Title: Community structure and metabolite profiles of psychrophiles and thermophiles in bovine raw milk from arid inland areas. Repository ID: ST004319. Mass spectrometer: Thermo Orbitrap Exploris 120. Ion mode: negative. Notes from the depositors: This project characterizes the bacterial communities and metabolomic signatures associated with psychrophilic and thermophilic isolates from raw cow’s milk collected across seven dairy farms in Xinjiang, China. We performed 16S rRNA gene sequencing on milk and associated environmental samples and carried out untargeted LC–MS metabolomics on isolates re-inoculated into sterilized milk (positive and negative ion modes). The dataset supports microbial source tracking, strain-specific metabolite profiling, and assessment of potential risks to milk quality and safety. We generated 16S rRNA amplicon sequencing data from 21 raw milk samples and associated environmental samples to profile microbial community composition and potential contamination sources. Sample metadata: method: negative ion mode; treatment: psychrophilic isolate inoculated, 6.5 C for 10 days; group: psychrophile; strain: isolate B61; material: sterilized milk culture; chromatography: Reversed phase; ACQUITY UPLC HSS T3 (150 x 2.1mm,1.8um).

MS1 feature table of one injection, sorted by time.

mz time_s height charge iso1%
736.8219 52 1.9e4 1 72
163.0612 52 1.5e4 - -
446.9057 52 1.3e4 - -
800.8275 52 9.8e4 - -
868.8144 52 8.6e4 - -
630.8582 52 4.0e4 - -
906.7917 52 4.0e4 - -
412.8833 52 3.7e4 - -
482.8871 52 3.2e4 - -
240.9288 52 3.1e4 - -
170.9443 52 2.4e4 - -
348.9087 52 2.0e4 - -
368.9617 52 1.6e4 - -
137.0357 52 1.6e5 - -
732.8394 52 1.1e5 - -
292.0386 52 9.3e4 - -
374.9067 52 8.4e4 - -
346.9115 52 5.8e4 - -
278.9241 52 5.7e4 - -
631.8652 52 4.6e4 - -
802.8410 52 4.1e4 - -
529.8842 52 3.9e4 - -
414.8992 52 3.9e4 - -
717.8340 52 3.6e4 1 62
128.9914 52 3.3e4 - -
599.8838 52 3.2e4 - -
242.9436 52 3.1e4 - -
287.9409 52 2.6e4 - -
466.0284 52 2.4e4 - -
858.7926 52 2.2e4 - -
475.8947 52 1.6e4 - -
210.9775 52 2.1e5 - -
306.9190 52 1.2e5 - -
491.9033 52 9.6e4 - -
936.8023 52 7.5e4 - -
186.1136 52 6.7e4 - -
509.8889 52 5.4e4 - -
772.8314 52 5.1e4 - -
592.8815 52 5.1e4 - -
355.9281 52 5.0e4 - -
908.8057 52 4.6e4 - -
781.8382 52 4.1e4 - -
182.9773 52 3.8e4 - -
704.8445 52 3.7e4 - -
291.0423 52 3.7e4 - -
337.0156 52 3.6e4 - -
100.9463 52 3.3e4 - -
853.8082 52 3.1e4 - -
310.9312 52 2.6e4 - -
144.0667 52 2.6e4 - -
878.8004 52 2.4e4 - -
512.8794 52 1.9e4 - -
405.0026 52 1.8e4 - -
762.8501 53 1.9e5 1 11
462.9049 53 1.9e5 - -
666.8678 53 1.5e5 - -
596.8649 53 1.2e5 1 53
734.8550 53 9.4e4 - -
724.8735 53 9.2e4 - -
328.9455 53 7.1e4 - -
679.8566 53 4.8e4 - -
396.9330 53 4.7e4 - -
548.8594 53 4.6e4 - -
260.9582 53 3.9e4 - -
480.8709 53 3.8e4 - -
171.1027 53 3.4e4 - -
494.9214 53 3.1e4 - -
376.9035 53 3.1e4 - -
771.8249 53 3.1e4 - -
827.8042 53 3.0e4 - -
180.0667 53 2.3e4 - -
378.9184 53 1.9e4 - -
442.8945 53 6.2e4 - -
645.8637 53 5.8e4 - -
792.8601 53 4.8e4 - -
138.0561 53 4.6e4 - -
846.8077 53 3.6e4 - -
482.9334 53 3.5e4 - -
544.8893 53 3.1e4 - -
819.8163 53 2.9e4 - -
616.8486 53 2.7e4 - -
300.9743 53 2.6e4 - -
464.9207 53 2.4e4 - -
794.8114 53 2.1e4 - -
495.8910 53 1.7e4 - -
153.9947 53 2.0e5 - -
165.0194 53 1.1e5 - -
830.8379 53 1.1e5 - -
560.9033 53 1.0e5 - -
664.8524 53 9.7e4 1 41
269.0279 53 6.6e4 - -
134.0473 53 5.0e4 - -
510.8808 53 4.7e4 - -
132.9236 53 4.0e4 - -
834.8209 53 3.2e4 - -
441.9041 53 3.2e4 - -
507.8766 53 3.0e4 - -
860.8479 53 3.0e4 - -
612.8746 53 3.0e4 - -
166.0510 53 2.9e4 - -
